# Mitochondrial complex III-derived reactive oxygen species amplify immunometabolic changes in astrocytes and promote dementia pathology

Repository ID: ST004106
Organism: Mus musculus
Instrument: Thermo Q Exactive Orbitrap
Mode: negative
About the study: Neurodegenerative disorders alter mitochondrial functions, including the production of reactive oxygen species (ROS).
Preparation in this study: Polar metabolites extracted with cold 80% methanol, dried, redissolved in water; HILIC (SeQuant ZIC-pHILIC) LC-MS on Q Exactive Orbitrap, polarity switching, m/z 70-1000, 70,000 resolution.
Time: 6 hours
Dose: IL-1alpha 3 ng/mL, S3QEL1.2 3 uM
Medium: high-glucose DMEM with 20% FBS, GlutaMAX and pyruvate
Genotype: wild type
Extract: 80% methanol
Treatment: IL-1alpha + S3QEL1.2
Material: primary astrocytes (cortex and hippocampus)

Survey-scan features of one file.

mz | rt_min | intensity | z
132.012 | 6.99 | 2.0e6 | 1
87.009 | 7.03 | 6.7e6 | -
155.002 | 7.05 | 5.7e5 | 1
165.077 | 7.05 | 5.5e5 | 1
87.009 | 7.09 | 5.7e6 | -
218.103 | 7.13 | 2.0e7 | 1
254.080 | 7.13 | 1.0e6 | 1
281.099 | 7.13 | 8.9e5 | 1
437.214 | 7.13 | 6.5e5 | 1
300.106 | 7.15 | 6.5e5 | 1
267.073 | 7.17 | 4.7e5 | 1
155.002 | 7.23 | 5.3e5 | -
130.082 | 7.27 | 5.7e5 | 1
128.035 | 7.29 | 1.7e6 | -
196.073 | 7.29 | 8.3e5 | 1
272.099 | 7.31 | 7.1e5 | 1
212.090 | 7.33 | 9.2e5 | 1
130.051 | 7.33 | 6.0e5 | 1
130.083 | 7.35 | 4.5e5 | -
124.040 | 7.44 | 6.2e5 | -
155.002 | 7.44 | 5.8e5 | -
181.072 | 7.46 | 8.8e5 | 1
144.066 | 7.46 | 8.2e5 | 1
166.018 | 7.48 | 1.5e6 | 1
121.051 | 7.48 | 5.2e5 | 1
141.017 | 7.50 | 5.1e6 | -
190.018 | 7.50 | 7.4e5 | 1
181.051 | 7.61 | 1.2e6 | 1
103.040 | 7.65 | 9.7e5 | 1
203.082 | 7.69 | 9.0e6 | 1
285.086 | 7.69 | 7.5e5 | 1
148.044 | 7.73 | 1.3e7 | 1
119.035 | 7.73 | 2.4e6 | -
146.966 | 7.73 | 5.3e5 | -
230.047 | 7.78 | 6.6e5 | 1
160.061 | 7.80 | 7.3e5 | 1
89.024 | 7.82 | 1.4e7 | -
243.062 | 7.88 | 1.4e6 | 1
89.024 | 7.94 | 1.4e8 | -
171.027 | 7.99 | 1.0e6 | 1
112.999 | 7.99 | 6.1e5 | -
187.042 | 8.01 | 2.0e7 | 1
186.045 | 8.01 | 4.9e6 | 1
201.038 | 8.01 | 6.5e5 | 1
89.024 | 8.03 | 1.6e8 | 1
231.036 | 8.03 | 6.3e5 | 1
89.022 | 8.07 | 1.0e6 | -
89.027 | 8.07 | 9.5e5 | -
155.002 | 8.09 | 6.1e5 | -
155.002 | 8.20 | 5.9e5 | -
124.040 | 8.24 | 6.7e5 | -
198.075 | 8.24 | 5.4e5 | 1
258.083 | 8.28 | 5.2e5 | 1
116.072 | 8.30 | 4.2e7 | 1
117.075 | 8.30 | 2.4e6 | 1
151.061 | 8.36 | 8.8e5 | -
114.056 | 8.38 | 3.6e6 | 1
124.040 | 8.38 | 6.7e5 | -
155.002 | 8.38 | 6.4e5 | -
151.061 | 8.46 | 1.4e6 | 1
128.035 | 8.48 | 1.3e7 | 1
210.038 | 8.48 | 6.0e5 | 1
146.966 | 8.51 | 2.9e6 | -
213.013 | 8.51 | 8.2e5 | 1
214.022 | 8.57 | 6.0e5 | -
89.024 | 8.59 | 1.4e7 | -
151.026 | 8.61 | 5.1e6 | 1
155.002 | 8.74 | 7.3e5 | -
308.099 | 8.78 | 5.4e5 | 1
187.072 | 8.82 | 7.6e5 | 1
180.034 | 8.82 | 5.6e5 | 1
360.097 | 8.88 | 5.6e5 | 1
281.108 | 8.90 | 1.3e6 | 1
89.024 | 8.92 | 1.1e7 | -
222.134 | 8.92 | 3.9e6 | 1
343.187 | 8.92 | 1.4e6 | 1
367.105 | 8.94 | 1.2e7 | 1
179.056 | 8.94 | 8.8e6 | 1
360.130 | 8.94 | 4.4e6 | 1
366.109 | 8.94 | 3.3e6 | -
113.024 | 8.94 | 2.1e6 | 1
71.014 | 8.94 | 8.6e5 | 1
464.240 | 8.94 | 7.7e5 | 1
131.035 | 8.94 | 6.1e5 | 1
203.023 | 8.94 | 5.5e5 | -
180.066 | 8.96 | 2.1e7 | -
146.046 | 8.96 | 5.7e6 | 1
201.025 | 8.96 | 3.8e6 | -
262.069 | 8.96 | 1.6e6 | 1
161.045 | 8.96 | 1.5e6 | 1
326.109 | 8.96 | 1.4e6 | 1
143.035 | 8.96 | 1.3e6 | 1
116.035 | 8.96 | 4.7e5 | 1
242.052 | 8.98 | 3.2e6 | 1
383.122 | 8.98 | 8.9e5 | 1
144.030 | 8.98 | 7.9e5 | 1
89.024 | 9.01 | 9.7e6 | -
215.033 | 9.03 | 1.4e7 | 1
126.905 | 9.07 | 6.7e5 | -
124.991 | 9.09 | 1.4e6 | 1
189.040 | 9.13 | 2.4e6 | 1
89.024 | 9.15 | 7.5e6 | -
155.002 | 9.25 | 8.5e5 | -
173.093 | 9.25 | 7.5e5 | 1
124.040 | 9.25 | 7.2e5 | -
157.037 | 9.32 | 5.7e6 | 1
239.040 | 9.32 | 6.8e5 | 1
217.048 | 9.36 | 7.6e6 | 1
370.140 | 9.36 | 8.9e5 | -
181.072 | 9.38 | 2.5e7 | 1
371.136 | 9.38 | 3.5e6 | 1
244.067 | 9.38 | 1.7e6 | 1
89.024 | 9.47 | 4.9e6 | -
155.002 | 9.51 | 9.6e5 | -
245.043 | 9.53 | 4.8e5 | -
369.120 | 9.57 | 1.7e6 | 1
181.029 | 9.59 | 6.1e5 | -
368.124 | 9.59 | 4.4e5 | -
141.017 | 9.64 | 7.9e6 | 1
223.020 | 9.64 | 8.3e5 | 1
178.973 | 9.64 | 4.7e5 | -
71.014 | 9.66 | 3.4e6 | -
155.002 | 9.66 | 1.0e6 | -
283.029 | 9.66 | 9.7e5 | 1
113.024 | 9.70 | 8.7e6 | -
143.035 | 9.70 | 5.0e6 | -
85.029 | 9.70 | 8.2e5 | -
130.051 | 9.70 | 5.3e5 | -
242.052 | 9.74 | 6.4e6 | 1
149.045 | 9.76 | 2.9e6 | 1
105.019 | 9.76 | 1.4e6 | -
128.010 | 9.76 | 1.3e6 | 1
398.119 | 9.76 | 1.3e6 | 1
125.024 | 9.76 | 6.9e5 | -
359.119 | 9.77 | 1.4e6 | 1
71.014 | 9.79 | 4.1e6 | -
89.024 | 9.81 | 2.3e7 | -
367.105 | 9.81 | 2.0e7 | 1
143.035 | 9.81 | 6.7e6 | -
366.109 | 9.81 | 5.4e6 | -
85.029 | 9.81 | 1.1e6 | 1
573.219 | 9.81 | 8.8e5 | -
318.121 | 9.81 | 6.1e5 | 1
436.158 | 9.81 | 5.9e5 | -
139.984 | 9.83 | 1.6e6 | -
292.072 | 9.83 | 9.2e5 | 1
212.023 | 9.83 | 7.2e5 | 1
496.180 | 9.83 | 6.0e5 | -
242.080 | 9.85 | 7.4e6 | 1
316.116 | 9.87 | 3.1e7 | 1
310.114 | 9.87 | 1.5e7 | 1
130.051 | 9.87 | 6.8e6 | 1
310.125 | 9.89 | 6.5e6 | 1
135.030 | 9.89 | 4.5e6 | -
189.088 | 9.89 | 7.1e5 | 1
143.035 | 9.91 | 6.6e6 | -
130.062 | 9.91 | 4.3e6 | 1
139.984 | 9.91 | 2.1e6 | -
240.080 | 9.91 | 9.1e5 | -
387.165 | 9.93 | 1.9e6 | 1
369.109 | 9.93 | 6.3e5 | 1
88.040 | 9.95 | 5.0e6 | -
131.046 | 9.95 | 9.4e5 | -
132.030 | 9.95 | 6.6e5 | -
212.065 | 9.95 | 6.2e5 | -
311.109 | 9.95 | 5.2e5 | -
245.114 | 9.95 | 5.0e5 | 1
375.153 | 10.01 | 6.6e5 | 1
75.009 | 10.01 | 5.8e5 | -
154.055 | 10.03 | 8.2e5 | -
72.009 | 10.03 | 7.1e5 | -
411.165 | 10.03 | 6.1e5 | -
135.030 | 10.05 | 5.6e7 | 1
136.033 | 10.05 | 2.6e6 | -
315.093 | 10.05 | 2.3e6 | 1
323.079 | 10.05 | 2.1e6 | 1
322.082 | 10.05 | 5.3e5 | -
88.040 | 10.07 | 1.8e7 | -
115.040 | 10.07 | 6.3e5 | -
306.100 | 10.07 | 6.2e5 | 1
298.128 | 10.07 | 4.5e5 | -
167.021 | 10.09 | 1.8e6 | -
309.131 | 10.09 | 6.4e5 | -
154.062 | 10.11 | 1.5e8 | 1
118.051 | 10.11 | 1.2e8 | 1
298.114 | 10.11 | 6.9e7 | 1
88.040 | 10.11 | 2.5e7 | 1
161.045 | 10.11 | 1.1e7 | 1
119.054 | 10.11 | 5.4e6 | 1
200.054 | 10.11 | 2.0e6 | -
74.025 | 10.11 | 1.8e6 | -
155.059 | 10.11 | 1.6e6 | 1
85.029 | 10.11 | 1.4e6 | -
331.113 | 10.11 | 1.3e6 | 1
72.009 | 10.11 | 1.2e6 | -
295.102 | 10.11 | 6.4e5 | 1
378.151 | 10.13 | 1.8e7 | 1
334.125 | 10.13 | 1.7e7 | 1
71.014 | 10.13 | 5.1e6 | -
95.014 | 10.13 | 6.7e5 | -
